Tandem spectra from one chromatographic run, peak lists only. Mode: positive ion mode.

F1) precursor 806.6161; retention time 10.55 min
strong (>30%): 806.6159
weak (<5%): 803.6178 804.6200 741.5691 802.6096 113.1048 307.2881 717.5294 725.5904 165.0685 383.3550 665.5801 175.0399 293.1595 226.9402 221.0988 785.6228 167.0527 361.2631 626.5469 104.0839 145.0757

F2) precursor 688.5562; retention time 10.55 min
strong (>30%): 124.0186
medium (5-30%): 432.3094 685.4363 685.5426 688.5467 685.4921 686.5357 433.3101 686.4406 126.0163 436.2766 369.3452 397.3707 414.3047
weak (<5%): 151.0536 175.1291 243.1978 161.1131 135.0954 434.2810 263.2574 97.0756 109.0708 430.2685 381.3470 125.0226 169.0881 372.2929 137.0354 195.0791 147.0929 215.1621 203.1623 217.1778 273.2473 152.0871

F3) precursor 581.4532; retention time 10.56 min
strong (>30%): 581.4532
medium (5-30%): 325.2041 579.4368
weak (<5%): 326.2067 323.1899 327.2175 324.2235 327.1825 579.3513 324.1949 537.4629 121.0772 578.4760

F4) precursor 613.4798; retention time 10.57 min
strong (>30%): 613.4800 611.4634
medium (5-30%): 357.2314 355.2144 358.2348
weak (<5%): 610.4580 359.2194 356.2209 105.0449 327.2190 354.2759 553.4601 354.2063 356.1619 353.2029 147.0925 611.6237 377.2941 125.0724 122.0782 232.1548 592.5985 237.0581 358.1638 121.0769 294.2676 359.2843 513.3844 341.1993 596.5121 595.5314 611.3157 177.1047 273.1343 123.0093 133.0787

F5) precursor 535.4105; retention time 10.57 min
strong (>30%): 535.4091 264.2560
medium (5-30%): 307.1940 282.2669 265.2611 95.0219
weak (<5%): 252.2547 308.1970 105.0437 109.0764 149.0745 121.0759 283.2678 81.0401 135.0931 119.0602 123.0933 533.4382 147.0938 532.4369 163.0911 93.0427 161.0752 532.4655 133.0789 532.3745 533.4048 150.0788 95.0570 533.3643 107.0597 157.0828 279.1577 131.0603 159.0968 277.1404

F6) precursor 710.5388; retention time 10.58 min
strong (>30%): 710.5396 454.2919
medium (5-30%): 707.5488 455.2893 315.1832 708.5443 456.2913 663.4562 331.1819
weak (<5%): 708.6074 707.4856 333.1919 552.3243 551.3201 319.1788 647.5367 123.0177 165.0730 664.4666 607.3961 495.2644 480.3190 695.5443 452.3169 643.5353 316.1932 493.2697 109.0769 321.1772 365.1780 332.1691 422.2599 226.9345 496.2727 457.2864 586.5164

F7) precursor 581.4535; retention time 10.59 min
strong (>30%): 581.4528
medium (5-30%): 325.2040 579.4388 323.1870 326.2058
weak (<5%): 327.2172 327.1845 324.1876 578.6553 329.2123 328.2171 121.0785 301.2030 578.4406 147.0563 578.5015 537.4702 133.0762 163.0895 578.5938 262.2398 267.2015 93.0419 538.4654 255.1968 161.1146

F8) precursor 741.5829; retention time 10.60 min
strong (>30%): 741.5807 315.1830
medium (5-30%): 333.1940 739.5688 316.1869 184.0565
weak (<5%): 723.5739 738.5311 334.2005 724.5759 369.3436 331.1779 97.0753 247.1176 738.6155 375.2393 738.4821 447.3344 739.6853 695.5007 697.4971 370.3049 109.0758 307.2878 372.2337 696.5093 738.6572 119.0603 267.1100 157.0796 673.5070 725.5757 680.5367 165.0737 221.1012 371.2068

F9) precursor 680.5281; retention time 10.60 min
strong (>30%): 680.5265
medium (5-30%): 616.5262 424.2807 617.5308 360.2799 425.2824 399.2448
weak (<5%): 362.2928 361.2846 426.2839 545.4883 618.5370 363.2962 138.0302 383.2502 378.2882 400.2475 678.5566 665.5023 677.5449 275.1138 434.3187 546.4938 518.4181 677.4926 339.2174 427.2900 678.4818 166.0621 619.5268 139.0354 121.0768 367.2205 616.4388

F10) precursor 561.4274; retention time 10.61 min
strong (>30%): 561.4267
medium (5-30%): 307.1928 559.5141 559.4572
weak (<5%): 308.1951 303.1790 95.0212 159.0946 119.0614 305.1971 325.2031 310.3026 163.0939 558.4588 131.0649 559.1202 303.2184 161.1113 305.2328 137.1119 123.0927 326.2094 285.2101 133.0707 263.2415 185.1122 187.1279 175.1290 109.0774 149.1093 205.1402 217.1483 243.1583 145.0782 157.0753 165.1040

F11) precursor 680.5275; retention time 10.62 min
strong (>30%): 680.5272 616.5288
medium (5-30%): 424.2801 617.5307 360.2793 399.2445 425.2821
weak (<5%): 362.2945 426.2881 361.2828 545.4875 618.5295 383.2483 138.0305 677.5308 339.2223 665.5009 139.0374 678.5326 666.5117 363.2995 378.2908 427.2900 400.2440 546.4905 445.2535 409.2561 289.2386 619.5280 427.2457 194.0964 600.5372

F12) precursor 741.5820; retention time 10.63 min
strong (>30%): 741.5815 315.1827
medium (5-30%): 333.1943 316.1859 739.5705 184.0549 723.5727
weak (<5%): 334.1961 724.5822 369.3410 680.5352 738.5519 363.2057 370.3120 424.2806 317.1926 247.1146 696.4922 725.5806 447.3447 738.6304 109.0755 120.9393 682.5449 738.3884 695.4814 175.1328 375.2448 203.1664 107.0609 674.5012 161.1157 437.1967 428.3567 483.3230 149.1106

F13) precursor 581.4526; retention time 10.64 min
strong (>30%): 581.4533 579.4385
medium (5-30%): 325.2039 323.1887 327.2188 326.2094
weak (<5%): 327.1880 324.1913 578.6636 282.2646 95.0580 578.5849 579.3528 578.4088 579.6636 143.0623 163.0533 109.0758 579.5513 562.6113 191.1279 85.0379 137.1116 147.0942 283.1129 578.4788 579.3136 293.1578 511.3677 193.0644 331.2456 343.2255 300.3162 299.2906 91.0261 352.3947

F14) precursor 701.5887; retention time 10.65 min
strong (>30%): 97.0737 409.3763 311.2628 255.1970 147.0953 161.1116 319.1780 83.0565 149.1108 201.1467 95.0585 215.1630 203.1625 187.1311 312.2666 135.0938 159.0971
medium (5-30%): 175.1287 402.2987 410.3805 163.1273 121.0768 173.1126 109.0756 229.1804 123.0924 133.0782 107.0595 297.2467 256.2003 293.1986 237.1341 338.2979 320.2867 241.1816 189.1452

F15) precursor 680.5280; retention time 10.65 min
strong (>30%): 680.5283 424.2795 616.5277
medium (5-30%): 360.2790 617.5312 425.2855 426.2886
weak (<5%): 362.2932 618.5376 545.4858 361.2818 678.5179 677.5480 399.2436 427.2909 546.4938 378.2905 275.1151 363.3004 139.0360 665.5009 383.2478 426.2388 208.1136 384.3682

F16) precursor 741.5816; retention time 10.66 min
strong (>30%): 741.5826 315.1825
medium (5-30%): 333.1947 316.1866 184.0545 739.5699 723.5685
weak (<5%): 724.5728 334.1988 331.1769 369.3423 738.5565 738.5214 149.1102 335.1966 680.5306 255.1979 317.1863 163.9861 738.4749 383.2152 375.2588 695.4982 177.0681 321.2990 349.1894 271.1044 189.1467 607.4780 683.6034 427.2065 203.1641 739.4666 469.2967 739.6886 161.1098

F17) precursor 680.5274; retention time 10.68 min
strong (>30%): 680.5275 424.2806 616.5275
medium (5-30%): 426.2919 360.2789 617.5302 425.2833 427.2957
weak (<5%): 362.2942 677.5178 361.2834 275.1122 678.5114 545.4912 618.5339 109.0771 378.2917 422.3059 138.0303 515.4434 615.5032 363.3017 666.4973 677.4452 385.3691 623.4969 546.5074 423.2986 665.5042 152.0484 610.4945 83.0554 636.5668 107.0613 139.0348 377.2977

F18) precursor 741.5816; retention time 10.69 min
strong (>30%): 741.5826 315.1836
medium (5-30%): 333.1937 739.5692 316.1853 184.0549 723.5685
weak (<5%): 724.5739 331.1772 738.5400 334.1983 682.5353 369.3436 458.3262 695.4935 111.0916 147.0966 332.1787 428.3659 694.5339 163.9855 317.1826 307.2877 349.1904 680.5317 157.1043 696.5009 185.0624 419.1854 696.5341 149.1112 725.5663 334.3020 443.3459 575.5792 678.5447

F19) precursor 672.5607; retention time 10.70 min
strong (>30%): 352.3127 416.3136
medium (5-30%): 353.3157 108.0219 417.3163 334.3009
weak (<5%): 398.3027 354.3188 418.3145 90.0087 335.3095 399.3051 670.5450 134.0035 381.3462 110.0183

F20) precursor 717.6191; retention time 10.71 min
strong (>30%): 352.3124 416.3129
medium (5-30%): 353.3161 108.0217 417.3162 398.3014 418.3135
weak (<5%): 90.0083 334.3034 399.3058 354.3210 714.5468 672.5591 349.1902 715.5806 419.3169 335.3045

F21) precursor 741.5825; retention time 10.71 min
strong (>30%): 741.5823 315.1845
medium (5-30%): 333.1952 184.0544 739.5677 723.5712 316.1882
weak (<5%): 416.3152 331.1819 724.5790 334.2009 738.5728 317.1900 185.0620 695.5081 352.3211 369.3387 696.5125 332.1870 694.5230 74.0670 739.4983 313.1717 161.1121 163.9891 607.4756 123.0912 108.0209 417.3170 738.6793 739.3882 347.1701 739.6842 725.5746 97.0746 375.2303

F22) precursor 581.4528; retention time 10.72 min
strong (>30%): 581.4536 579.4384
medium (5-30%): 323.1878 325.2047
weak (<5%): 327.2203 326.2077 324.1916 282.2645 308.2832 579.5957 266.2691 329.1976 324.3539 181.0673 189.1435 97.0751 146.0825 578.5840 579.3045 145.0802 147.0938 93.0409 199.1338 212.1353 187.1294 343.2067 231.1214 137.0719 328.2199 537.4560 160.1015 189.1102 329.2309 227.1601 339.1771 515.4431

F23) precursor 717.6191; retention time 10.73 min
strong (>30%): 352.3127 416.3132
medium (5-30%): 417.3161 353.3159 108.0219 398.3020 418.3140 334.3006
weak (<5%): 90.0089 354.3181 349.1903 715.5618 399.3030 109.0249 110.0182 369.3441 147.0954

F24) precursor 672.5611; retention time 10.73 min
strong (>30%): 352.3130 416.3126
medium (5-30%): 353.3163 108.0221 417.3155 334.3015
weak (<5%): 398.3036 418.3127 354.3189 90.0082 607.4685 335.3068 399.3036 134.0045

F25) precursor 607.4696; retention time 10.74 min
strong (>30%): 607.4687
medium (5-30%): 323.1882 604.5245
weak (<5%): 348.2793 605.5229 605.4578 324.1910 350.2356 591.4785 604.4257 605.3894 135.0957 171.0992 147.0948 355.2213 353.1942 213.1460 349.2841 352.2539 173.1131 186.1285 351.1853 293.1639 133.0796 605.3106 310.2933 187.1276

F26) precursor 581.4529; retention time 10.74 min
strong (>30%): 581.4526 579.4361
medium (5-30%): 327.2194 323.1892 325.2020
weak (<5%): 266.2720 328.2218 329.1975 579.3216 326.2974 282.2687 578.5829 578.6591 329.2293 308.2854 97.0739 324.1892 147.0924 187.1310 299.1883 121.0799 177.0666 321.1718 326.2037 579.2458 267.2734 579.5889 579.6563 565.4587 416.1948 215.1257 537.5476 189.1037 578.4598 328.2588 262.2410

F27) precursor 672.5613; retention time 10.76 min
strong (>30%): 352.3127 416.3145
medium (5-30%): 353.3162 108.0220 417.3164 334.3011
weak (<5%): 398.3014 354.3192 607.4685 418.3122 669.5532 335.3058 670.5364 90.0081 605.5284 612.5370 159.0968 604.5264 381.3457 670.5951 109.0765 268.2156 109.0223 135.0942 97.0746 134.0052 608.4796 399.3091 149.1141 92.0054 93.0434 422.3011 419.3097

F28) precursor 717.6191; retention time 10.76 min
strong (>30%): 352.3127 416.3140
medium (5-30%): 108.0215 353.3153 417.3152 349.1893 398.3045 715.5768 579.4344 418.3127
weak (<5%): 354.3198 90.0084 369.3450 334.2990 714.5496 715.5177 580.4391 147.0975 315.1850 438.2924 656.5613 135.0974 399.3058 325.2621 350.1928 179.1224 109.0246 175.1269 335.3011 370.3447 255.1935 145.0769 159.0952 293.1165 419.3106 428.3704

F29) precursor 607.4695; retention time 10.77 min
strong (>30%): 604.5272 607.4700 605.5288 348.2774
medium (5-30%): 349.2829 323.1909 355.2159 605.4536
weak (<5%): 438.3902 352.2484 353.1937 351.2914 175.1286 181.0671 327.2201 186.1309 105.0441 325.2049 109.0761 159.0975 322.2029 237.0957 350.2349 544.4669 351.2254 351.1873 141.0661 249.1696 352.3876 324.1884 163.0549 305.2338 173.1176 353.2454 196.1162 209.0642

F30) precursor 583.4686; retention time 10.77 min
strong (>30%): 583.4682
medium (5-30%): 581.4526 327.2202 580.4415
weak (<5%): 266.2698 308.2848 326.2972 325.2040 328.2247 267.2759 564.5306 309.2888 326.2109 580.6413 581.2770 546.5215 97.0746

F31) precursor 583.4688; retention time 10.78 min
strong (>30%): 583.4684
medium (5-30%): 266.2717 581.4525 308.2843 327.2201 580.4399 326.2958
weak (<5%): 267.2735 564.5340 325.2065 309.2897 327.3023 284.2826 580.6362 546.5229 565.5333 547.5237 328.2227 282.2712 97.0735 581.2783 581.6404 329.2018 109.0757 257.2358 280.2524 95.0562 300.2793 513.4174 581.3210 81.0411 323.1873 331.2563 123.0182 111.0916 567.5540

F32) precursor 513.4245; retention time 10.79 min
strong (>30%): 513.4253
medium (5-30%): 283.2527
weak (<5%): 356.3806 256.2489 511.2474 228.2148 443.2310 123.0171 257.2592 511.4885 357.3830 209.0656 84.9989 309.1232 137.0365 267.1105 197.0598

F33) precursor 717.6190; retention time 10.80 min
strong (>30%): 352.3130 416.3130 349.1915 108.0224
medium (5-30%): 353.3163 417.3182 350.1943 714.5568 579.4359 715.5151 715.5613 398.2993 418.3124 369.3454
weak (<5%): 334.3042 90.0092 147.0939 580.4349 135.0956 325.2655 161.1100 293.1227 351.1925 333.1941 315.1904 383.3573 203.1598 101.0443 133.0798 215.1595 392.2864 438.3004 119.0597 255.1973 118.0074 123.0201

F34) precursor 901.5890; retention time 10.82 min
strong (>30%): 591.2593 592.2620 901.5901
medium (5-30%): 623.2850 563.2625 531.2393 624.2888 869.5621 870.5657 622.2823 559.2307 593.2651 625.2721 564.2679 532.2416
weak (<5%): 871.5737 538.2590 590.2521 560.2370 626.2619 503.2406 899.7485 515.2439 607.2501 899.6635 565.2744 628.2441 594.2720 537.2449 575.2606 608.2538 609.2697 558.2349 561.2365 533.2463 885.5499

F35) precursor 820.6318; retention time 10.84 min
strong (>30%): 820.6312
weak (<5%): 818.6140 752.5491 759.5277 753.5475 817.6765 817.5792 184.0549 761.5294

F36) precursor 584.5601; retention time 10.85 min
strong (>30%): 266.2717 566.5475 282.2676 581.4565 300.2792 264.2547 308.2855 567.5518 582.4581 327.2208
medium (5-30%): 326.2953 325.2055 318.2899 267.2726 284.2841 548.5441 564.5256 283.2713 301.2802 581.6471 331.2118 565.5380 249.2476 280.2507 326.2069 546.5285 252.2552 173.1143 265.2568 581.2817 549.5384 95.0572 329.2323 309.2903 123.0563 327.2966

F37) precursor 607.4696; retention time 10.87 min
strong (>30%): 607.4700
medium (5-30%): 604.5284 348.2782 605.5202 323.1882 349.2838
weak (<5%): 545.4894 325.2069 324.1918 327.2267 355.2208 605.4159 438.3936 349.2046 355.0610 546.4867 605.2776 282.2693 439.3943 604.4080 352.2565 223.0823 296.3179 463.2543 352.4030 328.2261 293.1243 135.0926 145.0775 133.0765 179.0880 353.2340

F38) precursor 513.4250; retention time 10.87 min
strong (>30%): 513.4254
medium (5-30%): 256.2503 283.2549 356.3791
weak (<5%): 284.2519 163.0524 511.2862 146.8922 357.3737 511.2457 325.1537 510.5599 251.1129

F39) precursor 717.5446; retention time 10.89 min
strong (>30%): 349.1906 717.5450
medium (5-30%): 350.1931 715.5654 352.3114 416.3122
weak (<5%): 369.3454 714.5547 333.1973 459.3406 161.1110 315.1838 351.1984 108.0196 325.2607 149.1116 135.0947 353.3140 175.1301 714.0237 370.3467 460.3470 97.0740 184.0546 293.1241 147.0952 121.0775 417.3151

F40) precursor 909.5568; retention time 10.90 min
strong (>30%): 631.2524 909.5542 632.2554
medium (5-30%): 537.2249 581.2159 555.2356 587.2630 613.2419 538.2297 633.2588 614.2502 582.2244
weak (<5%): 556.2338 588.2648 511.2450 599.2238 569.2578 557.2365 589.2663 907.7318 630.2352 539.2295 615.2503 634.2764 558.2230 907.6760 583.2370 355.1800 632.1819 542.2676 513.2211 514.2332

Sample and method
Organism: Sarcophyton glaucum
Mass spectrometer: maXis
Run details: method: C18 reverse phase, ESI positive, maXis; material: soft coral crude extract; strain: S. glaucum clade F; extract: dichloromethane-methanol (1:1); latitude and longitude as deposited: 7.83 N, 134.52 E
Project: Sarcophyton coral samples from Palau
Tags: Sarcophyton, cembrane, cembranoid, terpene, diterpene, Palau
